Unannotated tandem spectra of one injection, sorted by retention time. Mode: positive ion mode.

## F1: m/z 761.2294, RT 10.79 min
117.091,52
175.133,45
380.248,54
389.253,49
409.270,73
438.291,100
447.295,66
467.311,89
467.814,42
496.333,91
496.837,44
505.335,65
525.353,72
554.376,48
563.380,48
621.421,57
679.466,59
737.504,66

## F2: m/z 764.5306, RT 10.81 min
117.091,7
175.133,7
380.248,8
389.252,7
409.269,10
438.289,11
447.294,10
467.312,12
467.815,7
496.332,11
505.336,8
525.355,10
563.378,7
583.398,7
621.419,7
679.463,8
737.505,10
764.532,100

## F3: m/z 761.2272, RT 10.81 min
117.091,45
175.133,51
380.248,60
389.252,51
409.268,81
438.290,100
447.296,65
467.312,85
467.815,49
496.332,74
505.337,56
525.352,65
554.376,48
563.379,49
583.395,48
621.419,59
679.465,65
737.505,60

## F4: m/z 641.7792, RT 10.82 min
226.953,40
264.270,40
337.106,38
389.253,96
438.292,42
447.295,77
448.300,45
467.309,48
505.338,82
563.377,100
564.382,36
621.426,78
638.431,37
638.598,64
638.760,33
639.386,49
639.605,36
639.889,34

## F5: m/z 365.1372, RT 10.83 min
90.976,22
105.032,6
158.964,13
161.020,5
163.035,2
163.074,3
226.953,9
243.103,3
244.102,1
349.206,2
363.215,3
365.138,100

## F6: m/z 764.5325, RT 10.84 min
117.090,7
175.133,6
380.247,7
389.253,7
409.268,11
438.290,14
447.294,8
467.311,13
467.810,6
496.332,11
505.337,8
525.354,9
554.376,7
563.378,7
621.421,7
679.463,8
737.504,8
764.531,100

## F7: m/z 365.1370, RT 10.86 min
90.977,30
105.033,2
158.965,13
161.017,1
163.073,2
226.954,5
243.099,6
249.144,1
349.195,2
363.171,2
363.212,3
365.137,100

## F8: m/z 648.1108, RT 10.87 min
337.105,100
338.109,15
447.295,5
621.418,4
628.763,6
629.098,5
648.111,37

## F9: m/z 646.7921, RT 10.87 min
337.106,100
338.108,8
389.252,6
447.295,7
505.337,7
563.379,6
621.417,5
628.764,5
629.097,5

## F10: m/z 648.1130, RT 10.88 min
337.105,100
338.108,14
409.268,4
438.291,5
447.294,6
505.336,6
563.380,5
621.420,5
628.763,4
648.111,54

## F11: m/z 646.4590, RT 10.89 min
117.091,8
175.133,6
313.201,5
337.106,100
351.226,5
380.247,6
389.254,12
409.269,7
438.291,7
447.295,13
467.312,5
467.814,5
496.331,5
505.335,12
563.378,10
621.421,10
628.766,4
643.637,5

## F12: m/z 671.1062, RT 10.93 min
226.953,10
265.962,8
647.439,9
647.777,8
648.110,91
648.447,100
648.780,72
649.113,34
649.448,12
649.786,6

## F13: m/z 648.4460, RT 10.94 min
117.091,5
313.200,3
337.106,58
338.109,8
371.241,3
380.249,5
389.252,7
409.270,7
438.291,7
438.791,3
447.293,10
467.311,6
467.814,4
496.330,4
505.337,8
563.378,7
621.420,9
648.446,100

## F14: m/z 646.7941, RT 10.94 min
117.091,13
175.133,11
313.199,8
337.106,100
371.241,8
380.248,14
389.251,22
409.267,16
409.770,7
438.289,13
447.295,30
467.312,12
496.333,11
505.337,24
525.353,9
563.379,20
621.420,26
622.423,8

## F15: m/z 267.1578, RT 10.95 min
249.149,25
265.142,21
267.158,100

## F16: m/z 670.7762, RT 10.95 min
648.111,68
648.447,100
648.782,63
649.114,37
649.448,8

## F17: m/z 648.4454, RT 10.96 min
117.091,4
313.199,3
337.106,36
338.109,6
351.227,3
380.248,5
389.252,7
409.269,5
438.289,6
438.791,3
447.294,9
467.311,5
496.332,5
505.336,8
525.353,3
563.378,6
621.421,8
648.446,100

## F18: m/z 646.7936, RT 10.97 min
117.091,15
175.132,15
313.200,11
331.211,10
337.106,100
380.247,18
389.252,28
409.267,22
438.290,23
438.792,10
447.294,38
467.311,22
467.813,10
496.330,13
505.336,31
563.377,31
621.421,32
622.425,11

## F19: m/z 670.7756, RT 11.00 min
226.952,5
648.111,86
648.446,100
648.780,68
649.115,36
649.447,12
667.790,5

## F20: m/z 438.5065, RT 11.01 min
129.986,2
214.256,1
233.078,2
435.273,2
436.271,3
438.505,100

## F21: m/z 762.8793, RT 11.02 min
117.090,58
175.133,57
380.248,52
389.252,53
409.270,74
438.291,89
447.294,84
467.310,86
467.812,49
496.332,100
505.336,66
525.353,78
554.376,52
563.376,66
583.396,52
621.420,65
679.463,78
737.505,80

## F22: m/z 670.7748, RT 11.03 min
648.111,94
648.446,100
648.781,67
649.116,39
649.450,12
667.455,8
667.795,8

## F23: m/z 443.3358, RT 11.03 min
129.985,3
179.069,5
233.083,3
259.033,4
315.099,4
333.113,3
337.105,5
343.166,2
389.171,5
440.474,2
440.512,6
441.318,4
441.513,2
443.336,100

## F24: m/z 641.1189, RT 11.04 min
117.091,59
157.123,23
175.134,40
233.176,23
313.200,25
331.210,21
371.243,21
380.247,32
389.252,74
409.268,40
438.291,47
447.296,100
467.310,41
496.331,29
505.337,96
525.356,25
563.380,67
621.421,69

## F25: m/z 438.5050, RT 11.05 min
85.102,2
177.050,2
233.078,2
270.316,2
436.282,5
438.505,100

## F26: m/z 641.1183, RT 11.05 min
115.075,22
117.091,59
175.134,37
233.174,30
313.199,22
331.210,24
371.243,24
380.250,44
389.252,88
409.267,40
438.288,48
447.294,97
467.313,52
496.332,24
505.337,89
525.352,24
563.377,82
621.420,100

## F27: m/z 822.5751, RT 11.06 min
117.091,10
175.132,8
226.951,8
409.271,13
438.288,13
438.792,8
447.294,8
467.314,10
467.810,8
496.332,12
505.335,8
525.357,10
554.377,9
563.378,8
583.394,8
679.464,8
737.505,9
822.574,100

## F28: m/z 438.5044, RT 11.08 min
107.966,2
175.031,2
233.080,2
435.275,3
436.278,3
438.504,100

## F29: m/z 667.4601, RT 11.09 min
117.091,5
226.951,5
389.252,6
438.289,8
447.293,9
467.309,5
496.331,4
505.333,6
563.380,5
621.418,6
648.111,96
648.447,100
648.780,59
649.116,20
664.473,8
664.605,14
665.574,18
667.458,72

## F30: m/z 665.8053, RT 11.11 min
117.091,16
226.953,25
389.252,23
409.267,21
438.287,13
447.294,18
467.309,17
496.333,15
505.330,17
563.380,17
621.422,21
648.111,100
648.446,97
648.783,18
662.589,35
663.465,45
663.535,27
663.596,24

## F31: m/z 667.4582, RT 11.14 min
117.090,6
380.248,6
389.250,9
409.271,8
438.289,11
447.293,12
467.312,8
496.329,5
505.336,8
563.380,7
621.422,7
648.113,23
648.446,21
648.779,11
649.114,6
664.606,6
665.575,9
667.458,100

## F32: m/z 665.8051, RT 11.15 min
115.075,35
117.091,55
226.951,41
389.253,83
409.269,75
438.292,62
447.293,82
467.316,46
467.813,37
505.337,89
563.381,67
621.420,65
622.426,34
648.110,100
648.446,76
662.589,47
663.468,74
663.535,53

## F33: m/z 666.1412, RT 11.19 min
117.091,64
175.133,46
186.124,35
313.197,37
380.247,66
389.252,77
409.269,61
438.289,67
447.293,99
467.309,58
496.332,50
505.335,100
525.350,40
563.376,81
621.421,77
622.424,36
663.465,39
664.604,46

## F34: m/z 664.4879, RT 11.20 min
117.090,51
175.133,44
313.200,39
371.241,32
380.248,56
389.253,88
409.268,81
438.290,85
438.791,39
447.293,100
467.309,76
467.816,39
496.331,55
505.335,93
525.353,37
563.378,81
621.421,88
662.591,31

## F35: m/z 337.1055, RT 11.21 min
135.003,2
335.183,14
335.222,2
337.105,100

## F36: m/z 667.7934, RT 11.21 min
117.090,4
186.123,3
313.200,3
371.242,3
380.248,5
389.251,7
409.268,7
438.289,7
438.791,3
447.294,9
467.311,6
496.332,5
496.833,3
505.335,8
525.352,4
563.377,7
621.419,8
667.793,100

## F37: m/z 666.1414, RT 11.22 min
117.090,47
175.133,45
186.124,30
313.199,27
380.245,49
389.252,64
409.268,53
409.770,27
438.289,62
438.791,31
447.294,100
467.310,63
496.331,46
505.335,82
525.353,36
563.378,76
621.420,72
664.604,32

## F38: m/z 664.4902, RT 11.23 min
117.091,42
175.133,38
313.200,33
331.210,25
351.225,27
380.246,50
389.251,65
409.268,65
438.290,73
447.294,100
467.311,67
467.812,32
496.331,54
505.335,80
525.353,39
563.377,65
621.420,77
622.423,27

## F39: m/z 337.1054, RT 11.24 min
135.002,3
335.183,15
337.105,100

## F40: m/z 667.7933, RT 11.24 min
117.091,4
186.124,3
380.246,6
389.252,7
409.268,7
409.770,3
438.289,7
438.790,3
447.294,9
467.311,7
467.812,4
496.333,5
496.832,3
505.336,7
525.353,4
563.378,6
621.421,8
667.793,100

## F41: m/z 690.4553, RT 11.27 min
226.951,7
667.459,92
667.792,100
668.127,56
668.462,32
668.798,8
669.133,5

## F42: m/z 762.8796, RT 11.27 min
117.091,56
175.133,42
226.952,49
380.246,56
389.253,43
409.270,69
438.289,75
438.788,41
447.294,48
467.312,100
496.334,65
505.332,52
525.355,56
554.376,42
563.378,55
621.424,47
679.459,49
737.503,67

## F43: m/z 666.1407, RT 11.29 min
117.091,54
175.133,39
313.199,30
380.247,44
389.252,72
409.268,57
409.770,29
438.289,65
438.791,32
447.294,100
467.310,53
467.812,33
496.332,45
505.336,82
525.353,34
563.378,76
621.420,81
622.423,29

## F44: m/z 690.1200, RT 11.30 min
226.953,5
667.458,75
667.793,100
668.127,71
668.462,31
668.797,11
686.442,14
686.809,5
687.446,11

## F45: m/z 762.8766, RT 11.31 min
117.091,49
175.133,61
186.123,42
226.951,78
380.247,45
409.267,74
438.291,67
438.789,41
447.295,50
467.311,100
467.810,46
496.329,85
505.335,53
525.353,61
563.378,50
621.416,53
679.462,58
737.505,57

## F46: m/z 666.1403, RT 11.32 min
117.091,57
175.133,39
313.199,28
331.210,29
380.247,48
389.252,70
409.267,61
438.290,58
438.792,35
447.294,100
467.310,59
467.813,30
496.331,49
496.833,28
505.336,86
525.355,36
563.378,86
621.420,88

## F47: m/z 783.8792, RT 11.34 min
117.091,8
175.133,7
389.251,8
409.269,12
438.287,10
447.293,9
467.309,15
496.332,12
505.332,7
525.356,8
525.854,7
554.380,8
583.397,7
679.464,8
764.199,13
764.529,12
764.867,8
783.878,100

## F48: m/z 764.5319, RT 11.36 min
117.092,6
226.952,7
380.250,6
389.255,5
409.265,7
438.292,11
438.790,6
447.293,7
467.309,12
467.815,6
496.333,8
496.832,8
505.334,6
525.353,8
621.422,6
679.461,6
737.503,7
764.530,100

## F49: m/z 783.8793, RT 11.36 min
117.091,7
175.132,7
389.251,7
409.266,8
438.291,14
438.792,6
447.294,9
467.311,12
496.330,10
505.336,7
525.355,9
563.376,6
583.394,6
737.502,7
764.194,10
764.534,7
764.865,7
783.878,100

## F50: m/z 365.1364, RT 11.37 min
90.977,35
105.034,4
158.963,22
161.018,4
163.034,2
226.950,6
243.098,9
363.217,3
365.136,100

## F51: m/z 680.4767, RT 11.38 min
337.105,41
338.110,7
365.137,100
366.140,16
389.251,5
447.294,6
495.267,14
505.336,6
551.330,14
552.332,5
563.378,6
607.391,14
608.396,5
621.421,5
663.453,8
664.455,5
677.125,5
677.459,8

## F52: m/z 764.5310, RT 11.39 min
226.951,14
351.228,5
380.248,6
389.254,5
409.268,9
438.289,10
438.791,5
447.293,7
467.310,11
467.811,6
496.333,8
496.834,5
505.336,6
525.352,8
554.374,5
621.420,5
737.506,6
764.530,100

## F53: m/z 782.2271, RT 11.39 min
117.091,71
175.132,60
389.251,58
409.269,72
438.289,81
447.294,83
467.311,100
467.812,48
496.332,89
505.334,49
525.352,86
554.371,69
563.377,64
583.399,54
621.416,62
679.463,60
737.501,62
764.530,55

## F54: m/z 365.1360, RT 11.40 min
90.976,32
105.033,3
158.964,22
161.019,5
163.076,1
226.952,9
243.099,9
363.177,2
363.212,6
365.137,100

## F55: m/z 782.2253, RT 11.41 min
117.090,83
175.133,69
380.246,57
389.250,54
409.267,83
438.289,100
447.293,83
467.312,93
467.811,64
496.331,90
505.333,65
525.353,71
554.375,68
563.378,55
583.398,59
621.417,80
679.460,60
737.500,63

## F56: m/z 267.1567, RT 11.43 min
85.998,5
129.988,10
249.147,20
265.140,20
267.157,100

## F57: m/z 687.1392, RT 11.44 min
117.091,6
175.134,6
389.251,6
409.269,7
438.289,12
447.292,7
467.309,6
496.329,6
505.333,8
563.375,6
621.418,6
667.456,39
667.791,35
668.124,19
668.460,10
679.464,8
685.437,22
687.139,100

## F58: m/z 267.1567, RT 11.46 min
249.144,19
265.140,23
267.157,100

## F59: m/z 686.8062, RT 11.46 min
117.091,6
175.132,6
380.249,6
389.252,7
409.269,9
438.289,9
447.294,11
467.310,10
496.334,8
505.334,8
525.352,5
563.378,7
621.418,8
667.457,17
667.794,16
668.129,11
679.463,8
686.805,100

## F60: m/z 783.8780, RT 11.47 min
117.090,6
175.133,6
380.246,6
389.253,6
409.268,11
438.290,11
447.297,9
467.310,10
467.812,6
496.331,10
496.834,6
505.336,6
525.354,9
554.373,7
583.397,5
679.462,7
737.502,7
783.877,100

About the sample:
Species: Homo sapiens
MS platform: impact
Clinical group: type 1 diabetes
Method: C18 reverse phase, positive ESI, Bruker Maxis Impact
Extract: methanol-water (1:1)
Material: feces
Project: SEED Grants - - Fecal
